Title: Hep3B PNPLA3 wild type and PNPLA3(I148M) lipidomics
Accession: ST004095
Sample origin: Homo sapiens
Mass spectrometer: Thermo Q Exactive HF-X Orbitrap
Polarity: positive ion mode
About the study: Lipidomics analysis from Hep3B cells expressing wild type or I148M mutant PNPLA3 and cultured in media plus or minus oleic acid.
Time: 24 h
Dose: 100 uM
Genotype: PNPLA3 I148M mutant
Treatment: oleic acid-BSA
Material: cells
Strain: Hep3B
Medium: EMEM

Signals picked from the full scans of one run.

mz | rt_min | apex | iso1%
256.175 | 0.82 | 5.2e5 | -
206.894 | 0.86 | 1.7e6 | -
338.050 | 0.86 | 1.3e6 | -
208.891 | 0.86 | 1.0e6 | -
256.821 | 0.86 | 9.5e5 | -
274.881 | 0.86 | 8.9e5 | -
254.824 | 0.86 | 6.7e5 | -
202.180 | 0.86 | 5.3e5 | -
348.079 | 0.88 | 7.2e6 | 10
284.106 | 0.88 | 6.9e6 | 9
216.923 | 0.88 | 5.8e6 | -
261.131 | 0.88 | 4.5e6 | 12
306.088 | 0.88 | 4.1e6 | 9
221.018 | 0.88 | 3.0e6 | 4
218.920 | 0.88 | 1.8e6 | -
328.070 | 0.88 | 1.8e6 | -
283.110 | 0.88 | 1.7e6 | -
242.925 | 0.88 | 1.6e6 | -
416.067 | 0.88 | 1.4e6 | -
537.195 | 0.88 | 1.3e6 | -
216.063 | 0.88 | 1.3e6 | -
277.105 | 0.88 | 1.3e6 | -
294.939 | 0.88 | 1.2e6 | -
238.045 | 0.88 | 1.1e6 | -
232.897 | 0.88 | 1.1e6 | -
284.910 | 0.88 | 8.6e5 | -
362.926 | 0.88 | 8.5e5 | -
305.092 | 0.88 | 8.4e5 | -
260.027 | 0.88 | 7.2e5 | -
322.062 | 0.88 | 6.5e5 | -
342.869 | 0.88 | 6.2e5 | -
256.902 | 0.88 | 5.2e5 | -
231.120 | 0.89 | 1.1e6 | -
245.100 | 0.89 | 9.4e5 | -
414.337 | 0.89 | 6.9e5 | 27
334.083 | 0.89 | 5.3e5 | -
300.101 | 0.89 | 5.1e5 | -
213.110 | 0.91 | 1.6e6 | -
275.146 | 0.91 | 8.9e5 | -
245.136 | 0.91 | 5.9e5 | -
305.157 | 0.92 | 9.6e5 | -
487.360 | 0.92 | 6.5e5 | 29
244.133 | 0.92 | 5.2e5 | -
209.201 | 0.94 | 4.2e6 | 13
271.151 | 0.94 | 1.5e6 | 17
243.120 | 0.94 | 9.9e5 | -
239.149 | 0.94 | 9.5e5 | -
201.110 | 0.94 | 9.3e5 | -
259.151 | 0.94 | 6.8e5 | -
285.131 | 0.94 | 6.5e5 | -
443.334 | 0.94 | 5.2e5 | 35
257.136 | 0.95 | 5.4e6 | 12
398.342 | 0.95 | 5.3e6 | 30
331.209 | 0.95 | 3.0e6 | 17
233.078 | 0.95 | 2.6e6 | 14
301.162 | 0.95 | 9.5e5 | -
284.118 | 0.95 | 5.1e5 | -
229.141 | 0.97 | 5.2e6 | 10
315.084 | 0.97 | 2.7e6 | 14
315.178 | 0.97 | 2.4e6 | 15
254.136 | 0.97 | 2.1e6 | 11
225.139 | 0.97 | 1.5e6 | 19
269.136 | 0.97 | 9.7e5 | -
265.141 | 0.97 | 6.8e5 | -
389.251 | 0.97 | 5.5e5 | -
277.128 | 0.98 | 2.0e6 | 14
251.185 | 0.98 | 1.6e6 | 14
232.154 | 0.98 | 5.2e5 | -
294.155 | 1.00 | 1.3e6 | -
207.159 | 1.00 | 1.1e6 | 12
224.186 | 1.01 | 8.4e5 | -
306.290 | 1.01 | 7.5e5 | 16
250.178 | 1.01 | 5.9e5 | -
232.191 | 1.01 | 5.8e5 | -
228.138 | 1.01 | 5.2e5 | -
322.186 | 1.03 | 2.5e6 | 15
317.136 | 1.03 | 1.9e6 | -
259.123 | 1.03 | 7.3e5 | 23
239.128 | 1.05 | 6.6e5 | -
273.091 | 1.05 | 5.9e5 | -
284.185 | 1.05 | 5.7e5 | -
228.196 | 1.06 | 1.3e6 | 13
357.956 | 1.08 | 5.9e6 | 14
570.930 | 1.08 | 1.6e6 | 25
338.253 | 1.09 | 1.5e6 | -
229.674 | 1.09 | 1.1e6 | -
323.146 | 1.09 | 7.1e5 | -
318.191 | 1.11 | 2.0e6 | 16
340.212 | 1.11 | 1.5e6 | 14
503.311 | 1.11 | 1.1e6 | 30
446.253 | 1.11 | 1.0e6 | 31
544.363 | 1.11 | 1.0e6 | -
294.227 | 1.11 | 1.0e6 | -
343.209 | 1.11 | 8.4e5 | -
277.143 | 1.11 | 6.7e5 | -
295.153 | 1.11 | 6.0e5 | -
321.227 | 1.11 | 5.8e5 | -
208.039 | 1.11 | 5.5e5 | -
338.196 | 1.11 | 5.3e5 | -
488.264 | 1.12 | 5.3e6 | 28
474.285 | 1.12 | 3.4e6 | 27
281.138 | 1.12 | 2.6e6 | -
488.300 | 1.12 | 2.2e6 | 28
299.183 | 1.12 | 1.7e6 | 11
473.264 | 1.12 | 1.0e6 | 22
346.222 | 1.12 | 6.0e5 | -
331.249 | 1.14 | 1.7e6 | 20
514.316 | 1.14 | 1.3e6 | 52
322.259 | 1.14 | 6.2e5 | -
366.285 | 1.14 | 5.1e5 | -
315.122 | 1.15 | 1.1e6 | 21
376.233 | 1.15 | 8.7e5 | 21
249.206 | 1.15 | 6.0e5 | -
260.222 | 1.15 | 5.2e5 | -
225.196 | 1.17 | 5.7e6 | 14
282.141 | 1.17 | 6.0e5 | -
230.190 | 1.19 | 1.1e6 | 16
360.180 | 1.20 | 3.3e6 | 21
332.149 | 1.20 | 2.5e6 | 21
353.078 | 1.20 | 8.4e5 | 24
288.290 | 1.22 | 2.5e6 | 19
343.295 | 1.22 | 2.1e6 | 20
314.325 | 1.22 | 1.4e6 | 10
240.232 | 1.22 | 7.9e5 | 20
313.321 | 1.27 | 6.8e6 | -
272.258 | 1.27 | 6.3e5 | -
250.159 | 1.36 | 1.2e6 | 21
304.300 | 1.38 | 5.9e6 | 22
306.264 | 1.38 | 4.9e6 | 17
289.237 | 1.38 | 6.2e5 | 20
381.110 | 1.41 | 1.1e6 | -
356.363 | 1.41 | 6.8e5 | 21
388.212 | 1.44 | 6.1e6 | 25
387.191 | 1.46 | 8.8e5 | 25
360.180 | 1.48 | 3.9e6 | 22
343.154 | 1.48 | 2.7e6 | 22
288.253 | 1.49 | 2.8e6 | 18
312.230 | 1.49 | 1.0e6 | -
291.232 | 1.49 | 6.1e5 | 23
264.175 | 1.51 | 1.3e6 | 23
311.209 | 1.51 | 6.2e5 | 16
298.274 | 1.53 | 1.0e6 | 21
280.263 | 1.53 | 7.9e5 | 23
310.180 | 1.54 | 7.9e5 | 23
267.172 | 1.56 | 5.6e6 | 13
298.347 | 1.57 | 9.7e5 | 22
301.141 | 1.63 | 4.8e6 | 18
324.217 | 1.63 | 2.5e6 | 21
371.327 | 1.63 | 5.8e5 | 25
279.159 | 1.64 | 6.7e6 | 19
317.115 | 1.64 | 1.1e6 | 19
378.321 | 1.64 | 6.0e5 | 23
323.196 | 1.64 | 5.8e5 | 20
342.168 | 1.66 | 1.3e6 | 23
579.293 | 1.66 | 7.8e5 | 34
316.321 | 1.66 | 5.9e5 | 24
468.308 | 1.74 | 5.5e5 | 28
468.389 | 1.79 | 9.9e5 | 27
512.416 | 1.80 | 1.3e6 | 29
732.547 | 1.80 | 6.5e5 | 39
526.293 | 1.80 | 5.5e5 | 33
688.520 | 1.82 | 8.2e5 | 40
544.340 | 1.87 | 1.5e6 | 33
332.331 | 1.88 | 2.0e6 | 24
494.324 | 1.90 | 2.8e6 | 28
502.293 | 1.90 | 1.2e6 | 29
425.214 | 1.90 | 6.9e5 | 26
403.233 | 1.90 | 5.6e5 | 19
520.340 | 1.91 | 8.9e5 | 29
300.290 | 1.99 | 7.6e6 | 20
572.335 | 1.99 | 5.3e5 | 31
530.288 | 2.04 | 5.3e5 | 26
746.562 | 2.07 | 8.4e5 | -
482.324 | 2.09 | 1.4e6 | 24
316.285 | 2.09 | 1.1e6 | 19
790.589 | 2.09 | 6.0e5 | 47
326.378 | 2.11 | 2.8e6 | 26
330.337 | 2.15 | 7.8e5 | 22
339.289 | 2.22 | 1.5e6 | 22
511.303 | 2.22 | 5.3e5 | 23
302.305 | 2.23 | 1.5e6 | 18
702.536 | 2.23 | 1.2e6 | -
688.520 | 2.45 | 1.3e6 | 40
483.409 | 2.45 | 5.3e5 | -
644.494 | 2.47 | 1.7e6 | 36
400.342 | 2.48 | 3.9e6 | 24
600.468 | 2.50 | 2.6e6 | 34
482.405 | 2.50 | 1.8e6 | -
350.326 | 2.50 | 8.9e5 | -
311.256 | 2.51 | 8.3e5 | -
394.353 | 2.51 | 6.4e5 | -
556.442 | 2.55 | 3.0e6 | 32
438.379 | 2.55 | 1.1e6 | -
512.416 | 2.56 | 3.6e6 | 30
518.322 | 2.56 | 2.0e6 | 28
286.310 | 2.56 | 5.8e5 | 29
246.243 | 2.58 | 6.0e5 | -
339.289 | 2.59 | 5.7e5 | 28
468.389 | 2.61 | 3.6e6 | 30
274.274 | 2.61 | 3.4e6 | -
454.293 | 2.61 | 2.7e6 | 24
540.447 | 2.63 | 1.5e6 | 35
628.499 | 2.63 | 1.4e6 | 34
716.552 | 2.63 | 8.2e5 | 42
424.363 | 2.64 | 2.5e6 | 23
407.336 | 2.64 | 6.5e5 | -
672.525 | 2.65 | 9.7e5 | 46
469.313 | 2.67 | 2.0e6 | 27
492.390 | 2.67 | 6.2e5 | 27
408.368 | 2.67 | 5.1e5 | -
363.310 | 2.69 | 1.3e6 | 21
551.381 | 2.70 | 7.5e6 | 30
380.337 | 2.70 | 2.1e6 | 21
525.856 | 2.70 | 7.6e5 | -
532.979 | 2.70 | 7.1e5 | -
567.355 | 2.70 | 6.0e5 | 34
584.473 | 2.72 | 1.4e6 | 37
550.375 | 2.72 | 5.1e5 | -
544.337 | 2.73 | 1.6e6 | 31
336.311 | 2.73 | 9.6e5 | 21
275.277 | 2.73 | 6.6e5 | 13
760.579 | 2.73 | 6.4e5 | -
486.346 | 2.75 | 1.1e6 | -
509.334 | 2.75 | 9.4e5 | 23
319.284 | 2.75 | 6.8e5 | 23
346.333 | 2.75 | 5.5e5 | 27
681.343 | 2.75 | 5.4e5 | -
360.362 | 2.76 | 1.5e6 | 25
297.240 | 2.78 | 6.6e5 | 18
420.332 | 2.86 | 5.6e5 | 24
654.332 | 2.89 | 1.4e6 | 35
637.305 | 2.89 | 1.2e6 | 38
480.345 | 3.02 | 1.5e6 | 27
335.222 | 3.08 | 7.2e5 | 23
357.204 | 3.08 | 6.4e5 | 26
408.293 | 3.12 | 2.2e6 | 29
470.215 | 3.13 | 8.3e5 | 27
482.361 | 3.15 | 1.0e6 | 30
510.356 | 3.18 | 3.5e6 | 29
358.368 | 3.25 | 9.4e5 | 23
554.176 | 3.41 | 1.5e6 | 46
371.101 | 3.41 | 9.2e5 | 27
369.384 | 3.56 | 1.5e6 | 24
716.552 | 3.66 | 1.0e6 | 42
672.526 | 3.71 | 1.5e6 | -
628.500 | 3.77 | 2.1e6 | 36
650.439 | 3.79 | 1.6e6 | 38
428.373 | 3.79 | 7.3e5 | 26
584.473 | 3.83 | 2.9e6 | 32
540.447 | 3.88 | 3.3e6 | 33
524.417 | 3.94 | 6.6e5 | 28
496.421 | 3.96 | 3.5e6 | 30
538.444 | 3.96 | 5.5e5 | 27
676.455 | 3.97 | 3.0e6 | 41
546.353 | 3.99 | 4.3e6 | 29
352.246 | 3.99 | 6.0e5 | 26
743.561 | 4.00 | 9.1e5 | 47
379.282 | 4.01 | 3.3e6 | 23
341.305 | 4.01 | 5.1e5 | 19
452.395 | 4.03 | 2.3e6 | 30
504.306 | 4.03 | 6.1e5 | 28
550.387 | 4.06 | 3.8e6 | 31
408.368 | 4.09 | 1.7e6 | 24
391.342 | 4.09 | 9.0e5 | 22
508.340 | 4.14 | 7.4e5 | 31
364.342 | 4.19 | 9.0e5 | 21
347.316 | 4.19 | 5.3e5 | 20
430.364 | 4.47 | 1.7e6 | 23
228.196 | 4.47 | 8.9e5 | 16
431.385 | 4.47 | 8.5e5 | 27
226.180 | 4.47 | 7.5e5 | 14
408.308 | 4.47 | 6.7e5 | 27
508.376 | 4.68 | 6.3e5 | 31
466.329 | 4.76 | 5.4e5 | 28
628.195 | 4.87 | 1.8e6 | 60
510.392 | 4.89 | 6.3e5 | 29
538.387 | 4.93 | 9.9e5 | 32
430.364 | 4.95 | 1.0e6 | 23
228.196 | 4.95 | 9.4e5 | 15
431.385 | 4.95 | 6.6e5 | 21
810.604 | 4.95 | 5.8e5 | 87
244.191 | 4.95 | 5.5e5 | 11
745.657 | 5.12 | 4.4e6 | -
725.688 | 5.12 | 7.0e5 | -
746.673 | 5.21 | 2.1e6 | 56
429.210 | 5.24 | 5.3e5 | 23
284.295 | 5.27 | 2.0e6 | 22
839.625 | 5.32 | 5.5e5 | 96
718.646 | 5.39 | 1.2e6 | -
746.660 | 5.42 | 1.0e6 | -
723.601 | 5.44 | 4.5e6 | 48
739.574 | 5.44 | 1.3e6 | 49
704.633 | 5.44 | 9.2e5 | 21
288.922 | 5.44 | 5.1e5 | -
352.246 | 5.45 | 5.4e5 | 23
719.649 | 5.47 | 5.7e5 | -
746.674 | 5.50 | 2.2e6 | 59
435.322 | 5.55 | 5.4e6 | 32
450.357 | 5.56 | 1.8e6 | 32
868.646 | 5.62 | 7.3e5 | 87
413.254 | 5.69 | 1.1e6 | 20
819.517 | 5.70 | 5.1e6 | 58
464.337 | 5.70 | 3.0e6 | 32
490.389 | 5.70 | 6.8e5 | -
787.569 | 5.70 | 6.4e5 | 43
438.319 | 5.70 | 5.7e5 | 38
209.081 | 5.72 | 3.7e6 | 16
279.159 | 5.72 | 3.5e6 | 18
408.311 | 5.72 | 8.9e5 | 38
251.128 | 5.72 | 7.5e5 | -
520.436 | 5.75 | 1.2e6 | -
464.373 | 5.75 | 7.4e5 | 43
783.574 | 5.78 | 7.0e5 | 60
393.298 | 5.88 | 3.7e6 | 25
371.316 | 5.88 | 1.2e6 | 26
416.373 | 5.88 | 7.7e5 | 25
388.342 | 5.88 | 6.6e5 | 23
578.418 | 5.96 | 7.3e5 | 40
897.667 | 5.99 | 5.1e5 | 104
552.403 | 6.00 | 9.0e5 | -
759.672 | 6.14 | 6.3e5 | -
745.657 | 6.19 | 5.6e6 | -
723.601 | 6.19 | 5.5e6 | 52
746.671 | 6.19 | 2.4e6 | 57
665.598 | 6.19 | 1.8e6 | 47
683.609 | 6.19 | 1.6e6 | 49
699.604 | 6.19 | 1.4e6 | 57
786.601 | 6.19 | 6.0e5 | 46
703.629 | 6.20 | 4.3e6 | 32
739.574 | 6.20 | 8.4e5 | 47
926.688 | 6.22 | 7.4e5 | 131
623.803 | 6.23 | 5.9e5 | 88
725.688 | 6.25 | 1.6e6 | 48
702.537 | 6.25 | 1.4e6 | -
571.461 | 6.25 | 9.1e5 | 23
790.589 | 6.25 | 7.3e5 | -
367.336 | 6.25 | 5.8e5 | 36
483.409 | 6.26 | 5.5e5 | -
401.341 | 6.32 | 6.1e5 | 24
702.214 | 6.37 | 2.6e6 | 67
729.225 | 6.37 | 8.4e5 | 52
955.709 | 6.37 | 6.8e5 | 102
643.151 | 6.39 | 5.8e5 | 110
384.326 | 6.45 | 5.5e5 | -
723.601 | 6.47 | 7.4e6 | 52
699.604 | 6.47 | 1.7e6 | -
739.574 | 6.47 | 1.1e6 | 51
719.649 | 6.47 | 7.3e5 | 27
570.458 | 6.48 | 2.5e6 | -
665.598 | 6.48 | 2.5e6 | -
614.484 | 6.48 | 2.3e6 | 40
526.431 | 6.51 | 2.5e6 | -
743.641 | 6.51 | 5.6e5 | 34
482.405 | 6.53 | 1.8e6 | -
984.730 | 6.53 | 7.1e5 | 110
662.498 | 6.53 | 7.0e5 | 82
726.690 | 6.53 | 6.8e5 | 23
682.654 | 6.54 | 4.8e6 | -
704.634 | 6.54 | 1.5e6 | 22
703.540 | 6.54 | 6.8e5 | 23
703.628 | 6.59 | 4.8e6 | -
658.510 | 6.59 | 2.1e6 | -
725.688 | 6.59 | 1.6e6 | -
683.657 | 6.59 | 1.2e6 | 17
312.326 | 6.59 | 1.2e6 | 17
681.845 | 6.65 | 5.6e5 | 146
527.435 | 6.68 | 7.6e5 | 21
494.360 | 6.71 | 1.1e6 | 33
463.353 | 6.85 | 1.2e6 | 31
482.324 | 6.85 | 9.4e5 | -
859.606 | 6.85 | 8.1e5 | 66
492.368 | 6.85 | 5.6e5 | -
538.424 | 6.93 | 5.2e5 | 35
457.271 | 7.02 | 1.3e6 | 34
441.298 | 7.03 | 4.7e6 | 30
683.608 | 7.05 | 2.2e6 | -
419.316 | 7.06 | 4.2e6 | 29
747.679 | 7.06 | 1.6e6 | -
464.374 | 7.06 | 1.6e6 | 29
729.651 | 7.08 | 1.3e6 | 57
666.601 | 7.08 | 1.2e6 | 27
718.646 | 7.09 | 1.6e6 | -
684.612 | 7.11 | 1.0e6 | -
312.326 | 7.11 | 6.9e5 | 14
352.246 | 7.11 | 6.1e5 | 19
700.607 | 7.12 | 8.6e5 | -
760.694 | 7.12 | 8.0e5 | 56
739.887 | 7.12 | 5.1e5 | 113
360.324 | 7.23 | 6.4e5 | 27
338.342 | 7.24 | 2.1e6 | 23
470.420 | 7.24 | 1.0e6 | 29
492.403 | 7.24 | 8.6e5 | 32
297.279 | 7.36 | 1.4e6 | 20
344.295 | 7.38 | 2.5e6 | 28
776.232 | 7.41 | 1.3e6 | 71
803.243 | 7.41 | 6.6e5 | 62
729.650 | 7.44 | 1.0e6 | 50
759.672 | 7.44 | 8.4e5 | -
385.274 | 7.46 | 5.3e6 | 30
867.517 | 7.46 | 1.9e6 | 53
